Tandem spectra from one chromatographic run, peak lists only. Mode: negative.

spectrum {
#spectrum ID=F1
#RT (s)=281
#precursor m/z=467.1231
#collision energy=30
mz, intensity (%)
342.071, 24
200.049, 100
154.014, 8
141.018, 41
}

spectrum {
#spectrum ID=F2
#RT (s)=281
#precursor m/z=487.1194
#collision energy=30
mz, intensity (%)
201.032, 9
154.018, 100
59.014, 5
}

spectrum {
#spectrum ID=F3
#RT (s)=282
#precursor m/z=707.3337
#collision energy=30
mz, intensity (%)
154.019, 100
}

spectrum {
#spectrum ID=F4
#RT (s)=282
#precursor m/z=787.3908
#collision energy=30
mz, intensity (%)
787.398, 100
577.201, 24
559.189, 90
397.135, 3
}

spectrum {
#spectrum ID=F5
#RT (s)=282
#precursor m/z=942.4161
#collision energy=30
mz, intensity (%)
154.016, 100
}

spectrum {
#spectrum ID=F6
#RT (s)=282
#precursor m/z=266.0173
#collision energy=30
mz, intensity (%)
124.008, 100
122.067, 14
}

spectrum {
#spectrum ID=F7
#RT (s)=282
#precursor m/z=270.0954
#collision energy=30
mz, intensity (%)
270.096, 46
178.081, 100
148.076, 20
61.987, 9
}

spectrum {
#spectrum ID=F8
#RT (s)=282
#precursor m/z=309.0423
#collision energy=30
mz, intensity (%)
154.017, 100
}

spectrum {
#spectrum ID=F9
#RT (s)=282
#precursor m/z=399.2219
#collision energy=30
mz, intensity (%)
325.226, 92
316.952, 30
240.163, 40
159.016, 54
114.050, 100
113.035, 9
113.024, 14
103.049, 43
91.003, 24
}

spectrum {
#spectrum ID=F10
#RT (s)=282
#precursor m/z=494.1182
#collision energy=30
mz, intensity (%)
379.200, 8
241.078, 14
154.019, 100
}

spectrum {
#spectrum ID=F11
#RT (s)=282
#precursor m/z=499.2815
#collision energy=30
mz, intensity (%)
499.287, 100
410.247, 5
372.964, 2
186.125, 8
}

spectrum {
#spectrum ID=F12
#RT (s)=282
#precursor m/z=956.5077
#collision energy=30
mz, intensity (%)
956.517, 100
154.020, 3
}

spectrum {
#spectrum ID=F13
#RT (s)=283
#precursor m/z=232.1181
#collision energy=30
mz, intensity (%)
59.014, 100
}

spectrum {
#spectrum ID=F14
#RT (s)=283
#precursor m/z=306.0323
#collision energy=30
mz, intensity (%)
154.020, 74
126.011, 100
124.000, 50
46.996, 31
}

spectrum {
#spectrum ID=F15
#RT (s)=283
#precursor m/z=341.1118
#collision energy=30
mz, intensity (%)
251.085, 72
214.917, 100
154.015, 85
}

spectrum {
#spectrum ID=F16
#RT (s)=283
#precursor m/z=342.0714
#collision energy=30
mz, intensity (%)
200.044, 73
154.018, 100
129.040, 65
61.993, 27
}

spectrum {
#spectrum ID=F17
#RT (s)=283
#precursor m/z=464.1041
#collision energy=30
mz, intensity (%)
306.024, 16
124.007, 100
}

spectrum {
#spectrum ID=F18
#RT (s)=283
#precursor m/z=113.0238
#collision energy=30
mz, intensity (%)
95.955, 100
}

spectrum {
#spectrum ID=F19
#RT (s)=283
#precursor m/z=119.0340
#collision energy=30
mz, intensity (%)
59.014, 100
}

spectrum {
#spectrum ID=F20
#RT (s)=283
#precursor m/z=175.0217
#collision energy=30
mz, intensity (%)
114.974, 4
72.990, 3
59.015, 100
}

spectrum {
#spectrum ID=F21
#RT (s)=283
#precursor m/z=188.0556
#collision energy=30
mz, intensity (%)
59.018, 100
}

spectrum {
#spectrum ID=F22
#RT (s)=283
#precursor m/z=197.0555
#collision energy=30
mz, intensity (%)
160.957, 34
119.013, 88
109.028, 56
96.960, 9
94.979, 9
80.050, 24
69.035, 22
59.016, 100
}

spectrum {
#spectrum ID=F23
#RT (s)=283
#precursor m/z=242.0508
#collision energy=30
mz, intensity (%)
61.989, 100
}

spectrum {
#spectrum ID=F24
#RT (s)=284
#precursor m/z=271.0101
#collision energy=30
mz, intensity (%)
189.048, 19
176.014, 24
174.022, 60
131.021, 26
129.019, 100
124.012, 20
124.004, 10
99.006, 9
}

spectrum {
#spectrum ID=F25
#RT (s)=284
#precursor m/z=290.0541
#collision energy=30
mz, intensity (%)
61.987, 100
}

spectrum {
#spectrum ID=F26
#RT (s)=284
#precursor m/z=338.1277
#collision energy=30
mz, intensity (%)
248.980, 100
59.001, 5
}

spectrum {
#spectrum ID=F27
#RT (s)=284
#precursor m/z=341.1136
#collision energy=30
mz, intensity (%)
314.092, 100
314.085, 40
296.924, 78
258.963, 91
251.083, 36
251.071, 36
221.073, 50
214.974, 83
124.006, 75
59.015, 26
}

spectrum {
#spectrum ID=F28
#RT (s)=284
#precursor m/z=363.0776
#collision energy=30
mz, intensity (%)
289.070, 87
221.002, 11
187.044, 50
177.015, 19
169.032, 38
157.029, 9
72.991, 100
59.015, 17
}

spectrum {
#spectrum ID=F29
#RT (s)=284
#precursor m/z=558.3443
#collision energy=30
mz, intensity (%)
558.344, 100
528.348, 42
528.327, 51
317.000, 7
229.160, 12
}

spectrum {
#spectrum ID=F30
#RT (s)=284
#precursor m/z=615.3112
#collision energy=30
mz, intensity (%)
615.310, 94
567.293, 100
506.230, 76
61.989, 50
}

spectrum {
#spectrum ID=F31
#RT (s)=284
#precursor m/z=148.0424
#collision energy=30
mz, intensity (%)
46.999, 100
}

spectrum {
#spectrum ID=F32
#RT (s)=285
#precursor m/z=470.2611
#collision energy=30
mz, intensity (%)
61.990, 100
}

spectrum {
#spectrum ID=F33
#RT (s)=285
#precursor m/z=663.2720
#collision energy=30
mz, intensity (%)
663.280, 100
627.052, 6
619.263, 7
557.233, 3
530.199, 1
504.194, 4
504.177, 6
460.163, 4
334.129, 2
334.110, 3
}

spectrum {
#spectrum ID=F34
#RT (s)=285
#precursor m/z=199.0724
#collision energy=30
mz, intensity (%)
116.954, 100
116.933, 67
116.926, 22
59.012, 32
}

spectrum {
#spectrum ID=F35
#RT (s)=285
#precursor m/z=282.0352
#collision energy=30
mz, intensity (%)
185.985, 20
172.988, 30
161.989, 48
124.006, 100
119.983, 8
}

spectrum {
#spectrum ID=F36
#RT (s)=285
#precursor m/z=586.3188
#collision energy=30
mz, intensity (%)
586.318, 98
542.296, 100
}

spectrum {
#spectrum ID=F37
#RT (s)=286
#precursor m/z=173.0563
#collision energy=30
mz, intensity (%)
136.940, 100
98.025, 38
72.047, 52
44.015, 6
}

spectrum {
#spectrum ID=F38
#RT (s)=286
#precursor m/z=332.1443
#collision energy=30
mz, intensity (%)
158.094, 100
}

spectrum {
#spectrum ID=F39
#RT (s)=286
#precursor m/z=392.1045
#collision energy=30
mz, intensity (%)
392.099, 100
331.955, 20
329.177, 81
71.012, 9
61.988, 24
59.011, 9
}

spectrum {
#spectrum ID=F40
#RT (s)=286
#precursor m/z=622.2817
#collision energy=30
mz, intensity (%)
622.290, 100
592.287, 40
542.295, 17
}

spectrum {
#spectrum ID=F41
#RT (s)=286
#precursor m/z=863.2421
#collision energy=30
mz, intensity (%)
863.242, 100
787.226, 6
}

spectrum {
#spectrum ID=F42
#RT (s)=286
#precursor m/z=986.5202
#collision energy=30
mz, intensity (%)
986.549, 20
986.516, 100
}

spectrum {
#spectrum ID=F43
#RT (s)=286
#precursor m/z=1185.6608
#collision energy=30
mz, intensity (%)
1185.666, 100
957.464, 2
}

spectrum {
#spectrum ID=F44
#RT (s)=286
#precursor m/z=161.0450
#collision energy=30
mz, intensity (%)
59.014, 100
}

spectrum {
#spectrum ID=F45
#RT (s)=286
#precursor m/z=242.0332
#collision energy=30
mz, intensity (%)
61.989, 100
}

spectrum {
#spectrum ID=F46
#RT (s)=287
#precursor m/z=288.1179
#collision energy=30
mz, intensity (%)
172.106, 93
88.042, 100
61.989, 42
}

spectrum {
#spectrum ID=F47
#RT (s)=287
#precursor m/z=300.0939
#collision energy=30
mz, intensity (%)
185.032, 19
185.023, 28
59.013, 100
}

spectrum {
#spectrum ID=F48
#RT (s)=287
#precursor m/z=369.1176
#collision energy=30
mz, intensity (%)
309.111, 33
309.100, 39
279.106, 16
249.078, 100
207.066, 46
189.057, 22
159.038, 4
157.031, 8
145.030, 8
114.054, 7
113.023, 17
42.999, 6
}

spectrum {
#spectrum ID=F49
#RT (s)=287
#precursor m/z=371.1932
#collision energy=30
mz, intensity (%)
227.145, 100
59.015, 31
}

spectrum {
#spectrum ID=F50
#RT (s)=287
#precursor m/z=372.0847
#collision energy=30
mz, intensity (%)
296.070, 100
269.069, 85
266.057, 63
59.016, 10
}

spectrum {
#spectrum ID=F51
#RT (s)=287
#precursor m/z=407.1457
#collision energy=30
mz, intensity (%)
287.103, 100
59.010, 19
}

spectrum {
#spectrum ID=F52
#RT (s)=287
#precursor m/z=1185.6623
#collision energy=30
mz, intensity (%)
1185.672, 100
975.469, 17
}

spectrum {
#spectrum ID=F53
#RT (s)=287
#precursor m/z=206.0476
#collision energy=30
mz, intensity (%)
115.030, 63
75.016, 85
72.009, 100
}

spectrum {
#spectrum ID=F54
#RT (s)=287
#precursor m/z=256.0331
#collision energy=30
mz, intensity (%)
72.991, 15
61.988, 100
}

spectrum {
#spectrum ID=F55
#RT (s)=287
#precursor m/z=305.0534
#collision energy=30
mz, intensity (%)
139.049, 100
97.031, 50
}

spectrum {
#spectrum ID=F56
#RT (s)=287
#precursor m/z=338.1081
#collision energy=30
mz, intensity (%)
259.955, 5
248.977, 100
158.044, 92
}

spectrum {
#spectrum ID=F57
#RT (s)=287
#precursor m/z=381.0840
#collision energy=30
mz, intensity (%)
72.993, 100
}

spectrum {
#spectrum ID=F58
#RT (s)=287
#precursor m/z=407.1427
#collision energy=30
mz, intensity (%)
407.146, 87
287.106, 100
287.091, 73
59.015, 12
}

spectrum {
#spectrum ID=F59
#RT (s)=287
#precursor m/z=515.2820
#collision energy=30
mz, intensity (%)
515.278, 22
471.252, 100
454.234, 14
383.189, 6
366.165, 25
286.176, 11
229.137, 10
}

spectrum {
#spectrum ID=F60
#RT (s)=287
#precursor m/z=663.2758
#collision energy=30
mz, intensity (%)
663.276, 100
619.261, 8
619.238, 5
530.179, 1
504.216, 2
504.190, 6
486.182, 2
460.181, 1
460.143, 3
418.133, 3
416.174, 2
334.119, 2
}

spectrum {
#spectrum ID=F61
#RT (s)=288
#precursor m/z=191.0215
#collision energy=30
mz, intensity (%)
154.958, 67
130.953, 74
116.949, 35
71.015, 100
59.014, 37
}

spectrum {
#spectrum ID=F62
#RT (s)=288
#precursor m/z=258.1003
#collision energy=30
mz, intensity (%)
61.990, 100
61.982, 100
}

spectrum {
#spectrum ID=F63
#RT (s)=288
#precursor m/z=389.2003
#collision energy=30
mz, intensity (%)
271.184, 100
59.016, 47
}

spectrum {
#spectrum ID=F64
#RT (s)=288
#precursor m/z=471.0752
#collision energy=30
mz, intensity (%)
375.095, 50
247.010, 20
241.115, 100
216.997, 19
}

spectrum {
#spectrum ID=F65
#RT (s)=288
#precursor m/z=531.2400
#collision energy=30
mz, intensity (%)
487.225, 61
487.207, 100
469.205, 13
372.183, 70
}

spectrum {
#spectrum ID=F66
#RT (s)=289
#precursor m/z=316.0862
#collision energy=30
mz, intensity (%)
61.988, 100
}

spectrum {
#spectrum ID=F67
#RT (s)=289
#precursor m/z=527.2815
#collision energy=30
mz, intensity (%)
527.285, 13
525.617, 19
483.490, 12
483.288, 24
483.260, 100
465.286, 12
440.294, 29
408.244, 6
367.097, 26
}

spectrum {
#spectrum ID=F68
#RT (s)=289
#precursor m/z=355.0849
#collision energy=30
mz, intensity (%)
183.150, 12
72.993, 100
}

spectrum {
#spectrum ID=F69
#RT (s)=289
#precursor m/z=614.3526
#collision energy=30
mz, intensity (%)
614.346, 53
584.288, 22
570.330, 100
570.313, 53
566.294, 21
}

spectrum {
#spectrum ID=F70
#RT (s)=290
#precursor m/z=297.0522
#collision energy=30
mz, intensity (%)
138.987, 24
116.928, 100
116.073, 11
65.998, 12
59.013, 15
}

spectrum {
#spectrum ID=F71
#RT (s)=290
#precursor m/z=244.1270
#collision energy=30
mz, intensity (%)
155.048, 15
61.988, 100
}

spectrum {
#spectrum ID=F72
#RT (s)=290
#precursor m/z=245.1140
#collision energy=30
mz, intensity (%)
116.952, 48
79.956, 100
61.987, 70
45.033, 45
43.019, 59
41.998, 36
}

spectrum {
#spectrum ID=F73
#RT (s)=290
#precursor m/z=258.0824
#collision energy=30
mz, intensity (%)
116.067, 100
61.988, 55
}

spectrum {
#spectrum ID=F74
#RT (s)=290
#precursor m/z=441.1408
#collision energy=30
mz, intensity (%)
441.146, 100
381.122, 44
351.112, 17
349.099, 7
321.096, 10
321.071, 2
289.069, 3
279.089, 10
261.084, 5
217.004, 4
187.037, 5
169.034, 5
125.025, 3
113.027, 3
}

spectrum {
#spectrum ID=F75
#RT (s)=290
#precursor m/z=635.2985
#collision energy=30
mz, intensity (%)
635.297, 94
591.291, 100
}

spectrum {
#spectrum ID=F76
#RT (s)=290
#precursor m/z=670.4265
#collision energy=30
mz, intensity (%)
670.424, 100
653.409, 6
626.391, 18
610.272, 9
}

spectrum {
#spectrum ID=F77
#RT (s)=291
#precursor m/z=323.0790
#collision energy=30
mz, intensity (%)
199.053, 7
196.925, 57
190.058, 56
173.020, 27
157.048, 6
148.040, 19
143.004, 9
126.026, 100
116.926, 17
99.012, 10
61.989, 16
}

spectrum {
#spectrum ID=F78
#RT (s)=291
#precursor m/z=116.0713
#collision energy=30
mz, intensity (%)
116.071, 100
}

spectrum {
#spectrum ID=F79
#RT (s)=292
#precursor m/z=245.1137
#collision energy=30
mz, intensity (%)
116.950, 60
61.988, 65
45.035, 74
43.020, 100
43.016, 55
41.999, 90
}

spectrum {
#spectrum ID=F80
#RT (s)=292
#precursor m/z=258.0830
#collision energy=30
mz, intensity (%)
198.059, 11
116.072, 100
82.996, 7
}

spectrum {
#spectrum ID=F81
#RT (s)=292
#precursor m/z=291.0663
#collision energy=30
mz, intensity (%)
212.944, 100
156.980, 43
132.984, 40
}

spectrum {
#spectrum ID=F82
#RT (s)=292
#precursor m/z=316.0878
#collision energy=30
mz, intensity (%)
61.988, 100
}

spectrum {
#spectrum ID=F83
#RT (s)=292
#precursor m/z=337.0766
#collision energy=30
mz, intensity (%)
337.073, 92
156.982, 100
}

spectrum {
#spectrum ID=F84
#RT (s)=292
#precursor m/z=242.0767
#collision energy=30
mz, intensity (%)
61.989, 100
}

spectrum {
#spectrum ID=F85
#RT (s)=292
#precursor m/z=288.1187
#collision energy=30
mz, intensity (%)
184.115, 17
184.104, 17
172.109, 100
}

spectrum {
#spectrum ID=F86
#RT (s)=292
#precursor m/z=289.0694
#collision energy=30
mz, intensity (%)
101.008, 100
}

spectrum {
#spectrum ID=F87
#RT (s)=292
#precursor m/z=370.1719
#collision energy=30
mz, intensity (%)
310.106, 27
245.050, 12
116.071, 100
}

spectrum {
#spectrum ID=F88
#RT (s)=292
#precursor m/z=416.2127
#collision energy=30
mz, intensity (%)
372.195, 73
355.154, 43
274.052, 100
130.085, 17
130.071, 17
}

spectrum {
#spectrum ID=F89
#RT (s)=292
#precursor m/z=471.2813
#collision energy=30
mz, intensity (%)
453.288, 51
241.122, 100
217.012, 36
217.001, 12
134.049, 19
128.034, 46
}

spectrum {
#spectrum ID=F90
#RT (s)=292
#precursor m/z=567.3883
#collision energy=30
mz, intensity (%)
567.385, 100
}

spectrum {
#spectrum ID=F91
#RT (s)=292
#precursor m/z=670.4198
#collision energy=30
mz, intensity (%)
670.414, 100
626.406, 45
342.231, 14
}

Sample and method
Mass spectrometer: ABI Sciex 6600 TripleTOF
Study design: Two symbiotic corals, the stony coral Galaxea fascicularis and the soft coral Clavularia inflata, were exposed to acute heat stress (33 °C for 72 h) or kept at 27 °C. Whole holobiont metabolomes were compared to identify lineage-specific thermal responses.
Method: HILIC, negative mode
Run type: pooled QC
This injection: sample source: holobiont; chromatography: HILIC; ACQUITY UPLC BEH Amide (100 x 2.1mm,1.7um); material: Holobiont
Study: Lineage-Specific Thermal Tolerance Mechanisms in Stony and Soft Corals: Insights from Photophysiology and Metabolomics
Repository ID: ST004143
